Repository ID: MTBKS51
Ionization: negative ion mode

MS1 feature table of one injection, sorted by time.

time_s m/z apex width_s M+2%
295 770.029 2.4e1 5 -
295 479.998 2.3e1 3 -
295 617.044 2.2e1 6 -
295 135.040 2.0e1 5 -
295 420.978 2.0e1 4 -
295 719.246 1.9e1 3 -
295 1376.358 1.2e1 4 -
295 377.007 7.9e0 4 -
295 119.012 7.1e0 4 -
295 100.935 6.1e0 3 -
295 1042.161 2.3e1 3 -
295 778.051 2.1e1 5 -
295 489.951 1.8e1 5 -
295 394.000 1.6e1 6 -
295 762.053 1.1e1 7 -
296 747.034 3.0e1 4 -
296 463.130 2.5e1 5 -
296 777.058 2.0e1 6 -
296 848.992 2.0e1 4 -
296 203.073 1.9e1 6 -
296 619.064 1.0e1 3 -
296 858.986 1.0e1 4 -
296 828.998 7.1e0 5 -
296 539.122 7.1e0 3 -
297 600.917 1.8e1 5 -
297 351.152 3.7e1 4 -
297 468.166 1.0e1 5 -
298 153.055 1.1e1 4 -
298 761.029 9.1e0 4 -
298 402.119 2.2e1 5 -
299 831.967 1.6e1 5 -
299 428.978 7.5e0 5 -
299 819.233 2.3e1 5 -
299 464.943 1.6e1 4 -
300 143.950 3.6e1 6 -
300 135.042 2.1e1 4 -
300 563.118 1.5e1 4 -
300 959.326 1.3e1 5 -
300 187.937 3.4e1 6 -
300 348.997 2.4e1 4 -
